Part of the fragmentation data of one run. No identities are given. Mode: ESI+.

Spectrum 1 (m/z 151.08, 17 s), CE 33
122.97 (100), 131.82 (57), 132.92 (39), 151.06 (31), 124.03 (17), 121.84 (15), 107.00 (5), 109.11 (5), 88.88 (5), 130.78 (4), 133.89 (4), 105.09 (3), 104.06 (2), 135.03 (1)

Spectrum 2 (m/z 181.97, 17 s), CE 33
134.00 (100), 133.13 (57), 135.01 (39), 163.95 (28), 163.13 (11), 136.03 (6), 165.07 (4), 162.00 (4), 148.98 (2), 161.05 (2), 153.04 (2), 104.91 (2), 180.06 (1), 181.95 (1), 154.19 (1), 123.14 (1)

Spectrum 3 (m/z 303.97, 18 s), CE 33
286.85 (100), 199.08 (19), 285.38 (3), 110.90 (1)

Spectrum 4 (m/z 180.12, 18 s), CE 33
163.08 (100), 134.00 (90), 132.90 (75), 135.06 (24), 161.98 (19), 161.00 (13), 131.96 (11), 123.05 (5), 151.05 (4), 146.86 (3), 179.95 (3), 152.06 (3), 145.05 (2), 136.99 (1), 135.96 (1), 164.01 (1)

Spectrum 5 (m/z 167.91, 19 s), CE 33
149.85 (100), 151.07 (52), 148.98 (48), 120.86 (45), 140.00 (22), 122.05 (18), 139.01 (13), 123.03 (7), 134.94 (6), 83.83 (3), 84.94 (3), 167.98 (3), 131.94 (3), 124.94 (3), 131.01 (3), 107.08 (2), 120.26 (2), 136.02 (2), 110.89 (2), 124.18 (2), 129.98 (1), 103.05 (1)

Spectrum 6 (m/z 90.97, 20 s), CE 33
90.93 (100), 72.86 (28), 61.85 (2)

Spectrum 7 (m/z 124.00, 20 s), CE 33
106.89 (100), 123.97 (69), 67.89 (7), 105.87 (6), 94.94 (4), 78.86 (3), 56.83 (2), 80.94 (1)

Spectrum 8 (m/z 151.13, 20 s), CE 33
122.90 (100), 131.92 (67), 132.94 (39), 150.96 (31), 124.05 (17), 121.96 (14), 131.10 (6), 109.03 (5), 134.01 (4), 88.92 (4), 149.35 (4), 107.04 (4), 105.06 (4), 135.11 (2), 113.94 (2), 104.06 (1), 94.99 (1)

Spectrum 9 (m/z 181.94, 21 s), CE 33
133.97 (100), 133.01 (58), 135.04 (41), 164.02 (22), 163.23 (10), 135.96 (5), 165.05 (4), 161.98 (4), 160.99 (2), 148.81 (2), 153.02 (2), 104.97 (1), 180.10 (1), 154.20 (1), 181.91 (1)

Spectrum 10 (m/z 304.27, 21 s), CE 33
287.01 (100), 286.40 (39), 199.04 (18), 110.97 (2)

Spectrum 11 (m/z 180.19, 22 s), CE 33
134.00 (100), 133.00 (72), 163.00 (60), 135.03 (21), 162.13 (19), 161.11 (9), 131.86 (8), 151.05 (4), 123.00 (4), 160.40 (3), 180.05 (3), 152.07 (2), 146.98 (2), 136.11 (1), 137.05 (1), 145.00 (1), 148.13 (1)

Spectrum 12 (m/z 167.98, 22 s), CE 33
149.89 (100), 151.01 (48), 149.11 (41), 120.90 (35), 140.02 (18), 121.89 (18), 139.05 (12), 123.02 (5), 168.09 (4), 131.13 (4), 83.87 (4), 134.82 (3), 131.99 (2), 84.91 (2), 136.07 (2), 106.85 (2), 124.97 (2), 117.08 (2), 86.02 (1), 141.09 (1), 130.03 (1), 147.87 (1)

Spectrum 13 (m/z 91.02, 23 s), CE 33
90.81 (100), 72.78 (21), 61.96 (3)

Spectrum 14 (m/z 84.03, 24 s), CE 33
83.81 (100)

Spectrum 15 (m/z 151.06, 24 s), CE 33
123.00 (100), 131.84 (65), 132.91 (44), 151.07 (31), 121.99 (15), 124.00 (14), 109.03 (5), 88.91 (5), 107.03 (5), 131.11 (4), 104.96 (4), 133.94 (3), 148.87 (2), 104.11 (2), 95.01 (1), 92.91 (1), 129.90 (1), 106.26 (1), 100.02 (1)

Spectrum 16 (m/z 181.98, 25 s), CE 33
134.02 (100), 133.05 (45), 135.02 (39), 163.87 (21), 162.94 (7), 136.03 (6), 165.00 (4), 161.95 (3), 148.99 (2), 153.05 (1), 160.87 (1)

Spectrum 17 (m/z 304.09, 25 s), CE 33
287.01 (100), 286.28 (27), 199.18 (20), 110.93 (3), 284.98 (1)

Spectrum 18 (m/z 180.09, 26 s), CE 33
162.99 (100), 134.03 (96), 132.98 (82), 135.13 (20), 161.89 (19), 160.81 (14), 132.06 (12), 122.96 (5), 150.94 (5), 146.80 (4), 180.11 (2), 151.95 (2), 136.07 (1), 153.15 (1), 147.94 (1), 144.86 (1)

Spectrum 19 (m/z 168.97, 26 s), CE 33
141.04 (100), 151.07 (48), 149.99 (30), 152.16 (13), 140.03 (10), 121.89 (10), 123.03 (8), 109.01 (2), 131.96 (2), 124.91 (2), 133.10 (1), 137.10 (1), 84.88 (1)

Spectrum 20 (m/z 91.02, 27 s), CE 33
90.81 (100), 72.89 (24), 61.84 (3)

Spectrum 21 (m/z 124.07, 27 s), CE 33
106.86 (100), 123.96 (67), 106.09 (6), 67.95 (5), 94.85 (4), 78.89 (2), 81.04 (2), 56.95 (1)

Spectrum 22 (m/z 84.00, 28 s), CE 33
83.94 (100), 83.12 (6)

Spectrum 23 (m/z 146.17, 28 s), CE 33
129.21 (100), 71.93 (48), 74.89 (26), 128.56 (15), 111.93 (15), 126.99 (15), 146.04 (8), 57.80 (3), 98.92 (2), 70.98 (2), 101.87 (1), 118.01 (1), 118.99 (1), 117.03 (1)

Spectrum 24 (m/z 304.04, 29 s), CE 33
286.89 (100), 199.05 (18), 285.84 (8), 111.00 (2), 287.61 (1)

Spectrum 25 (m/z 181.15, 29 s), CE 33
134.02 (100), 132.95 (61), 162.97 (32), 135.02 (29), 161.91 (7), 163.95 (5), 131.96 (5), 148.74 (3), 135.99 (3), 160.84 (3), 153.13 (2), 151.95 (2)

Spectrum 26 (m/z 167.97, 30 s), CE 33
149.92 (100), 150.97 (63), 120.99 (53), 148.95 (40), 140.07 (25), 121.94 (23), 138.97 (13), 123.03 (7), 84.10 (4), 148.01 (4), 130.05 (4), 134.96 (3), 136.07 (3), 167.92 (3), 106.97 (3), 110.87 (2), 125.07 (2), 117.98 (2), 131.07 (2), 119.17 (2), 138.34 (2), 131.92 (2)

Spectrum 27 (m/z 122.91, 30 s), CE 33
104.79 (100), 122.95 (29), 78.90 (1), 94.87 (1)

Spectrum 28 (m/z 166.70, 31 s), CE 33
148.84 (100), 120.76 (15), 134.85 (9), 166.69 (9), 139.04 (6), 122.95 (3), 138.04 (2), 150.04 (2), 153.03 (1), 129.97 (1), 107.07 (1)

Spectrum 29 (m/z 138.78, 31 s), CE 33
120.75 (100), 139.08 (26), 119.94 (15), 92.90 (7), 94.95 (7), 129.48 (5), 68.88 (5), 96.99 (5), 110.95 (4), 82.79 (3), 121.91 (3), 109.98 (3), 93.89 (2), 130.10 (2), 80.88 (1)

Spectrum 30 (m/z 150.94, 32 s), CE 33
132.81 (100), 150.90 (8), 123.10 (4)

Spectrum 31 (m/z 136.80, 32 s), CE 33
136.92 (100), 117.85 (57), 118.93 (55), 92.89 (54), 109.07 (16), 95.01 (13), 80.94 (7), 90.80 (7), 89.87 (6), 107.92 (6), 99.93 (4), 102.87 (3), 104.04 (2), 105.03 (2)

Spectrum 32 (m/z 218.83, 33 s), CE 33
200.88 (100), 218.71 (47)

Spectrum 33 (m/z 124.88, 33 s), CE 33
106.89 (100), 125.08 (93), 105.84 (8), 96.97 (6), 81.96 (6), 95.61 (3), 108.93 (2), 80.95 (2)

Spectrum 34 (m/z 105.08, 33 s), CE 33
86.97 (100), 104.74 (45)

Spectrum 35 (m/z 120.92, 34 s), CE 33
102.79 (100), 101.87 (14), 120.85 (10)

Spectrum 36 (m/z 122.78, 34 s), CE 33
104.83 (100), 122.85 (23)

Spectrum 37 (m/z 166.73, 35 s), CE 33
148.90 (100), 121.04 (36), 101.89 (34), 148.03 (25), 166.87 (12), 139.00 (11), 120.03 (9), 137.95 (7), 129.84 (5), 134.94 (5), 103.94 (5), 136.62 (4), 123.05 (4), 102.96 (4), 125.18 (2), 107.00 (2), 135.85 (2), 131.98 (2), 119.23 (1), 111.07 (1), 80.86 (1), 157.44 (1)

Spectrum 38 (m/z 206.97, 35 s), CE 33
122.74 (100)

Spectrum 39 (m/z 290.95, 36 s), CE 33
206.84 (100), 122.93 (1)

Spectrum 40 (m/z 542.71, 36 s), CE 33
458.57 (100), 290.97 (17), 374.69 (7), 206.89 (2)

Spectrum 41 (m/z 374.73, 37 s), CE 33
290.86 (100), 206.95 (2)

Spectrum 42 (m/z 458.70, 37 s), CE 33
290.75 (100), 374.57 (23), 206.91 (16)

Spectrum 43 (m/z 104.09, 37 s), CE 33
103.89 (100)

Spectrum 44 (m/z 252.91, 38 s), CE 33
235.16 (100), 234.29 (54), 162.09 (51), 207.02 (41), 243.33 (33), 225.18 (28), 244.49 (21), 139.05 (20), 216.89 (18), 233.35 (16), 205.99 (16), 197.32 (15), 236.29 (15), 196.21 (13), 174.07 (12), 211.40 (12), 120.10 (12), 169.09 (11), 139.97 (9), 159.01 (9), 95.01 (7), 151.98 (7)

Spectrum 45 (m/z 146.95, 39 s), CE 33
129.99 (100), 101.04 (1)

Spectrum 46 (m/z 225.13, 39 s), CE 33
101.93 (100), 123.97 (94), 125.00 (6), 102.98 (3), 73.86 (3), 163.07 (2), 164.17 (1)

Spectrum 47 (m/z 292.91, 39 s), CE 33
147.02 (100), 129.95 (8)

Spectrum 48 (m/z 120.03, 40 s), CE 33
101.91 (100), 73.95 (91), 119.90 (64)

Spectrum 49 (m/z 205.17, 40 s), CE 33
187.03 (100), 170.06 (33), 186.03 (9), 169.20 (8), 187.92 (3)

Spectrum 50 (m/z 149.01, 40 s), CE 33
129.93 (100), 101.95 (19), 130.87 (16), 131.94 (1), 83.87 (1)

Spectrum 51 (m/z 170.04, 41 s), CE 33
77.85 (100), 151.90 (92), 73.77 (34), 150.91 (10), 133.95 (7), 152.88 (6), 141.01 (6), 55.92 (5), 122.92 (4), 78.95 (4), 101.78 (3), 71.99 (2), 99.81 (1)

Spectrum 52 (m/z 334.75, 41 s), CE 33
261.13 (100), 173.02 (17), 242.94 (7), 148.01 (5), 163.08 (5), 98.76 (4), 154.88 (2), 317.14 (2), 108.99 (1), 127.03 (1)

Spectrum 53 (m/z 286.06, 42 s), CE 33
268.09 (100), 267.26 (10), 170.09 (1)

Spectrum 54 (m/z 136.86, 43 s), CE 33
118.91 (100), 90.89 (41), 108.76 (16), 137.18 (9), 92.89 (4), 80.82 (2), 95.01 (2), 108.03 (2), 100.00 (2)

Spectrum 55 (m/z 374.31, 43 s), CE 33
339.16 (100), 338.24 (30), 170.15 (8), 357.13 (7), 356.27 (4), 337.32 (2), 152.08 (1), 355.35 (1), 187.99 (1)

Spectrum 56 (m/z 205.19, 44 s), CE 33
187.11 (100), 169.90 (33), 186.11 (16), 169.09 (6), 188.05 (4), 158.20 (1), 149.22 (1)

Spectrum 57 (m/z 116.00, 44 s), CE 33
115.99 (100), 69.86 (33), 96.91 (1)

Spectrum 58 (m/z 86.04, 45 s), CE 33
85.97 (100), 85.07 (7)

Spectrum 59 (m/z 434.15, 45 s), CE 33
417.07 (100), 255.08 (57), 416.38 (22), 162.94 (1), 324.92 (1)

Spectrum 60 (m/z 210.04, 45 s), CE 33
192.97 (100)

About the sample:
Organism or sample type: Nicotiana tabacum
Sample: method: LC-MS positive ion mode, Thermo LTQ; strain: White Burley; material: leaf
Study: M-CMV infected Nicotiana tabacum
